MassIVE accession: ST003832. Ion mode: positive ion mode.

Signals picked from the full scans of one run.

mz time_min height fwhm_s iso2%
973.736 1.99 5.9e4 35 -
650.438 1.99 4.8e4 12 -
175.123 2.02 5.7e4 8 -
648.628 2.04 1.0e5 38 -
78.285 2.04 7.4e4 18 -
866.588 2.04 6.7e4 15 -
727.545 2.04 6.1e4 24 -
288.289 2.04 5.5e4 27 -
86.951 2.07 1.4e5 11 -
237.169 2.07 1.1e5 55 -
300.289 2.07 1.0e5 40 -
702.539 2.07 9.3e4 32 -
84.731 2.07 6.6e4 15 -
75.055 2.07 6.5e4 81 -
214.180 2.09 8.9e4 55 -
155.107 2.09 6.7e4 78 -
871.696 2.09 5.2e4 11 -
175.090 2.09 4.9e4 57 -
844.675 2.09 4.6e4 14 -
344.227 2.12 1.0e5 47 -
367.093 2.12 8.4e4 47 -
198.185 2.12 8.4e4 47 -
309.126 2.12 7.7e4 33 -
517.168 2.12 6.7e4 29 -
200.165 2.12 5.4e4 47 -
351.243 2.14 6.9e4 21 -
167.107 2.14 6.0e4 47 -
247.088 2.14 5.8e4 37 -
774.539 2.14 4.7e4 20 -
147.092 2.17 1.1e5 90 -
388.254 2.17 1.1e5 47 -
225.196 2.17 6.7e4 46 -
240.142 2.17 5.5e4 57 -
212.164 2.20 1.9e5 43 -
243.206 2.20 1.2e5 47 -
216.196 2.20 9.7e4 46 -
230.175 2.22 1.0e5 41 -
484.146 2.22 8.5e4 53 -
499.145 2.22 5.3e4 37 -
251.175 2.22 4.8e4 28 -
202.071 2.22 4.7e4 31 -
500.142 2.25 2.5e5 35 -
219.050 2.25 6.0e4 24 -
184.133 2.25 5.6e4 55 -
153.091 2.25 4.4e4 11 -
180.102 2.27 9.5e4 40 -
221.170 2.30 2.1e5 40 -
221.065 2.30 1.1e5 55 -
163.133 2.30 9.1e4 73 -
456.150 2.30 7.4e4 37 -
310.249 2.30 5.7e4 20 -
128.071 2.30 4.9e4 55 -
373.061 2.30 4.8e4 31 -
213.113 2.30 4.7e4 11 -
423.129 2.32 4.2e5 35 -
457.147 2.32 2.3e5 37 -
302.196 2.32 1.8e5 32 -
198.149 2.32 1.0e5 40 -
446.079 2.32 6.7e4 25 -
445.055 2.32 5.6e4 26 -
428.084 2.35 1.4e5 35 -
444.079 2.35 1.1e5 35 -
197.045 2.35 7.7e4 37 -
276.071 2.35 6.9e4 34 -
461.050 2.35 6.9e4 32 -
283.175 2.35 6.6e4 40 -
357.087 2.37 1.5e5 41 -
693.083 2.37 8.2e4 37 -
505.097 2.37 5.0e4 20 -
228.123 2.37 4.9e4 38 -
216.159 2.37 4.8e4 22 -
429.080 2.40 5.1e5 35 -
445.076 2.40 3.4e5 35 -
239.149 2.40 3.2e5 40 -
523.205 2.40 2.8e5 28 -
254.087 2.40 2.5e5 38 -
238.092 2.40 2.2e5 40 -
244.081 2.40 1.9e5 34 -
192.160 2.40 1.9e5 35 -
465.152 2.40 1.7e5 29 -
302.243 2.40 1.3e5 38 -
451.063 2.40 1.3e5 32 -
193.144 2.40 1.3e5 41 -
256.175 2.40 1.2e5 34 -
196.097 2.40 9.9e4 32 -
510.162 2.40 9.6e4 32 -
467.058 2.40 8.9e4 31 -
565.165 2.40 7.9e4 97 -
481.147 2.40 6.4e4 32 -
441.332 2.40 6.3e4 41 -
243.047 2.40 6.1e4 15 -
522.210 2.40 5.3e4 25 -
462.102 2.40 5.0e4 23 -
174.113 2.40 4.8e4 26 -
537.166 2.40 4.6e4 37 -
99.055 2.40 4.5e4 47 -
539.201 2.42 1.3e5 9 -
212.149 2.42 8.1e4 32 -
526.159 2.42 5.8e4 26 -
467.037 2.45 4.5e4 12 -
139.087 2.48 6.2e4 37 -
234.077 2.50 1.7e5 97 -
114.091 2.50 1.5e5 35 -
530.098 2.50 1.0e5 56 -
172.097 2.50 4.9e4 23 -
258.170 2.50 4.4e4 28 -
600.241 2.55 1.5e5 63 -
215.055 2.55 8.2e4 32 -
574.105 2.55 7.1e4 44 -
155.045 2.55 7.0e4 34 -
457.076 2.55 6.8e4 55 -
495.131 2.55 5.9e4 37 -
529.095 2.58 5.0e5 67 -
506.116 2.58 1.5e5 53 -
524.140 2.60 3.9e5 49 -
528.099 2.60 1.3e5 58 -
543.185 2.60 9.9e4 38 -
496.127 2.60 9.5e4 41 -
610.176 2.60 7.8e4 44 -
181.026 2.60 7.3e4 31 -
90.091 2.60 6.6e4 72 -
473.139 2.60 4.7e4 21 -
501.161 2.63 4.6e5 49 -
452.120 2.63 4.2e5 69 -
151.097 2.63 3.9e5 35 -
518.188 2.63 2.2e5 31 -
138.091 2.63 1.7e5 40 -
451.124 2.63 1.3e5 31 -
523.143 2.63 9.7e4 41 -
521.084 2.63 8.8e4 34 -
127.050 2.63 7.0e4 32 -
139.123 2.63 6.8e4 35 -
199.071 2.63 6.8e4 41 -
523.087 2.63 6.3e4 49 -
588.194 2.63 4.8e4 25 -
130.086 2.68 1.6e5 41 -
545.069 2.68 1.4e5 46 -
168.123 2.68 1.4e5 35 -
196.126 2.68 9.0e4 32 -
228.086 2.68 8.7e4 38 -
171.048 2.68 7.1e4 30 -
473.071 2.68 5.3e4 27 -
222.052 2.68 4.8e4 23 -
468.115 2.71 4.2e5 44 -
171.077 2.71 1.3e5 34 -
260.076 2.71 6.4e4 37 -
125.090 2.71 5.3e4 44 -
228.048 2.73 1.0e5 38 -
485.129 2.73 8.1e4 44 -
207.106 2.76 6.6e4 29 -
513.064 2.76 5.2e4 26 -
332.331 2.78 1.2e5 65 -
499.062 2.78 1.1e5 29 -
157.061 2.78 6.9e4 36 -
259.042 2.78 6.2e4 50 -
486.126 2.81 3.3e5 40 -
208.154 2.81 1.2e5 38 -
469.120 2.81 6.2e4 46 -
442.063 2.81 5.8e4 40 -
169.134 2.81 5.6e4 29 -
189.059 2.81 5.2e4 23 -
298.096 2.83 2.7e5 35 -
443.060 2.83 2.0e5 49 -
202.180 2.83 1.5e5 35 -
491.061 2.83 1.4e5 67 -
467.119 2.83 1.3e5 47 -
497.069 2.83 8.2e4 56 -
161.044 2.83 7.7e4 41 -
100.076 2.83 5.4e4 46 -
591.205 2.83 4.9e4 18 -
491.081 2.86 1.2e5 32 -
305.303 2.86 8.6e4 59 -
487.159 2.86 8.3e4 40 -
222.061 2.88 1.6e5 32 -
537.185 2.88 1.0e5 20 -
396.113 2.88 5.3e4 34 -
463.065 2.88 4.5e4 17 -
90.055 2.91 5.1e5 33 -
441.139 2.91 4.6e5 35 -
447.091 2.91 3.7e5 36 -
510.124 2.91 2.7e5 32 -
415.065 2.91 1.7e5 42 -
469.073 2.91 1.0e5 27 -
155.082 2.91 9.8e4 32 -
189.039 2.91 5.9e4 47 -
104.034 2.91 5.7e4 30 -
479.131 2.91 5.5e4 17 -
145.029 2.91 4.7e4 12 -
204.050 2.94 1.3e5 35 -
215.066 2.94 5.6e4 38 -
409.113 2.96 3.5e5 39 -
248.113 2.96 9.5e4 47 -
446.095 2.96 9.0e4 36 -
144.987 2.96 5.8e4 15 -
244.043 2.96 5.3e4 29 -
213.113 2.96 5.3e4 14 -
129.102 2.96 5.2e4 50 -
514.157 2.96 5.0e4 9 -
304.299 2.99 4.0e5 61 -
97.040 2.99 2.0e5 30 -
170.118 2.99 1.5e5 39 -
103.047 2.99 1.4e5 30 -
164.007 2.99 1.3e5 35 -
167.093 2.99 9.6e4 36 -
131.962 2.99 6.5e4 33 -
353.936 2.99 6.3e4 21 -
572.162 2.99 5.9e4 15 -
236.910 2.99 5.4e4 9 -
514.083 2.99 5.0e4 11 -
289.055 2.99 4.8e4 21 -
375.073 2.99 4.7e4 12 -
324.845 3.01 5.0e5 17 -
346.076 3.01 3.4e5 27 -
105.954 3.01 2.0e5 26 -
515.079 3.01 1.6e5 90 -
413.778 3.01 7.3e4 14 -
145.979 3.01 7.2e4 29 -
448.095 3.01 7.0e4 23 -
142.123 3.01 6.2e4 11 -
254.937 3.01 6.1e4 14 -
256.102 3.01 4.4e4 18 -
322.847 3.04 3.8e5 15 -
250.941 3.04 3.0e5 18 -
192.888 3.04 2.9e5 15 -
252.939 3.04 2.7e5 20 -
194.886 3.04 2.7e5 17 -
326.843 3.04 2.4e5 14 -
236.113 3.04 2.2e5 35 -
542.153 3.04 1.2e5 20 -
218.066 3.04 1.0e5 20 -
144.988 3.04 7.6e4 24 -
415.776 3.04 7.0e4 9 -
216.050 3.04 6.6e4 24 -
224.128 3.04 6.5e4 130 -
188.128 3.04 6.3e4 18 -
164.067 3.04 6.2e4 106 -
509.128 3.04 5.6e4 30 -
344.227 3.04 5.5e4 14 -
74.060 3.04 5.4e4 59 -
245.194 3.04 5.3e4 24 -
126.074 3.04 5.1e4 18 -
644.184 3.04 5.0e4 9 -
411.780 3.04 4.6e4 6 -
162.009 3.06 2.6e5 26 -
196.884 3.06 6.8e4 9 -
218.083 3.06 6.5e4 12 -
234.912 3.06 5.6e4 8 -
556.168 3.09 7.4e4 106 -
454.099 3.11 2.5e5 45 -
246.170 3.11 1.1e5 36 -
296.060 3.11 8.1e4 21 -
369.102 3.11 6.9e4 26 -
341.872 3.11 5.2e4 14 -
474.090 3.14 3.5e5 80 -
255.034 3.16 3.4e5 35 -
412.126 3.16 1.6e5 12 -
346.093 3.16 1.2e5 9 -
326.145 3.16 1.0e5 6 -
453.103 3.16 9.7e4 32 -
349.129 3.16 8.9e4 14 -
364.104 3.16 7.1e4 9 -
142.086 3.16 6.0e4 62 -
510.162 3.16 5.6e4 21 -
277.072 3.19 5.0e5 11 -
435.054 3.19 3.9e5 11 -
350.125 3.19 3.9e5 14 21
423.141 3.19 3.2e5 12 -
294.099 3.19 2.9e5 14 -
133.049 3.19 2.5e5 18 -
330.084 3.19 2.5e5 12 -
588.138 3.19 2.0e5 8 -
366.155 3.19 1.9e5 11 -
434.058 3.19 1.8e5 11 -
481.194 3.19 1.7e5 18 -
326.105 3.19 1.6e5 12 -
326.109 3.19 1.5e5 9 -
628.169 3.19 1.5e5 14 -
398.146 3.19 1.4e5 9 -
231.067 3.19 1.4e5 9 -
587.141 3.19 1.4e5 8 -
381.131 3.19 1.3e5 11 -
428.106 3.19 1.2e5 8 -
347.054 3.19 1.2e5 15 -
160.061 3.19 1.1e5 50 -
350.037 3.19 1.1e5 35 -
347.144 3.19 1.0e5 24 -
237.023 3.19 1.0e5 21 -
350.088 3.19 1.0e5 36 -
562.427 3.19 1.0e5 11 -
254.037 3.19 9.3e4 11 -
593.093 3.19 9.2e4 8 -
540.155 3.19 9.2e4 11 -
508.076 3.19 9.1e4 18 -
422.145 3.19 8.9e4 17 -
486.089 3.19 8.8e4 35 -
273.060 3.19 8.5e4 24 -
219.067 3.19 8.1e4 14 -
627.172 3.19 7.7e4 9 -
408.178 3.19 7.1e4 6 -
141.035 3.19 6.8e4 8 -
422.157 3.19 6.2e4 8 -
414.141 3.19 6.1e4 24 -
216.087 3.19 6.0e4 45 -
539.158 3.19 5.8e4 6 -
388.073 3.19 5.3e4 9 -
164.092 3.19 5.1e4 23 -
271.064 3.21 4.1e5 32 -
277.015 3.21 3.7e5 32 -
234.097 3.21 3.4e5 42 -
483.167 3.21 3.3e5 11 -
343.130 3.21 3.0e5 18 -
157.170 3.21 2.7e5 59 -
383.118 3.21 2.6e5 17 -
249.077 3.21 1.5e5 9 -
276.076 3.21 1.1e5 9 -
276.019 3.21 1.1e5 29 -
368.099 3.21 1.1e5 30 -
412.161 3.21 1.1e5 9 -
523.206 3.21 1.0e5 36 -
250.093 3.21 9.9e4 45 -
541.217 3.21 9.8e4 20 -
177.057 3.21 8.8e4 9 -
293.102 3.21 8.2e4 11 -
451.028 3.21 8.1e4 8 -
404.102 3.21 7.7e4 12 -
347.079 3.21 7.6e4 33 -
159.046 3.21 7.6e4 15 -
342.134 3.21 7.3e4 23 -
275.087 3.21 7.0e4 15 -
187.041 3.21 6.6e4 18 -
292.990 3.21 6.6e4 6 -
198.149 3.21 5.9e4 9 -
494.100 3.21 5.6e4 6 -
473.140 3.21 5.3e4 18 -
246.061 3.21 5.2e4 14 -
567.136 3.24 1.3e5 30 -
271.045 3.24 1.1e5 26 -
396.130 3.24 1.0e5 15 -
465.152 3.24 7.7e4 36 -
201.056 3.24 7.7e4 23 -
393.159 3.24 5.9e4 56 -
531.053 3.24 4.7e4 23 -
359.075 3.26 4.9e5 23 -
319.083 3.26 4.0e5 23 -
167.082 3.26 2.3e5 35 -
380.135 3.26 1.7e5 27 -
394.150 3.26 9.0e4 26 -
207.074 3.26 8.0e4 27 -
509.190 3.26 7.9e4 11 -
139.087 3.26 4.6e4 18 -
395.146 3.29 3.0e5 23 -
512.159 3.29 1.8e5 20 -
358.079 3.29 1.5e5 17 -
318.087 3.29 1.1e5 18 -
397.113 3.29 9.2e4 29 -
375.049 3.29 7.9e4 17 -
151.060 3.29 5.3e4 11 -
457.097 3.31 1.2e5 30 -
463.049 3.31 1.0e5 27 -
457.146 3.31 6.0e4 39 -
408.130 3.31 5.0e4 17 -
458.094 3.34 2.7e5 30 -
146.118 3.34 1.1e5 23 -
360.078 3.34 7.6e4 14 -
284.294 3.34 5.7e4 35 -
142.050 3.34 5.6e4 29 -
799.638 3.34 5.4e4 15 -
134.060 3.34 5.0e4 9 -
200.055 3.34 4.7e4 11 -
127.087 3.36 3.3e5 18 -
100.039 3.36 2.3e5 24 -
178.071 3.36 1.1e5 36 -
245.077 3.36 8.9e4 30 -
259.062 3.36 6.3e4 20 -
497.189 3.36 6.2e4 26 -
320.086 3.36 5.8e4 15 -
149.071 3.36 5.6e4 23 -
226.092 3.36 5.3e4 27 -
440.156 3.36 5.1e4 15 -
854.568 3.36 4.4e4 11 -
152.071 3.39 2.5e5 26 -
202.071 3.39 2.2e5 26 -
187.071 3.39 1.0e5 41 -
230.066 3.39 8.3e4 82 -
260.076 3.39 6.3e4 21 -
176.092 3.39 6.2e4 18 -
270.315 3.39 5.2e4 53 -
155.107 3.39 4.7e4 20 -
398.109 3.41 4.1e5 29 -
150.055 3.41 1.3e5 18 -
256.263 3.41 1.2e5 153 -
426.104 3.41 8.3e4 24 -
169.061 3.41 7.4e4 39 -
198.149 3.41 5.8e4 27 -
840.643 3.41 5.2e4 12 -
240.142 3.41 4.7e4 24 -
95.060 3.44 7.5e4 30 -
289.072 3.46 3.3e5 14 -
168.066 3.46 3.2e5 20 -
174.076 3.46 1.9e5 44 -
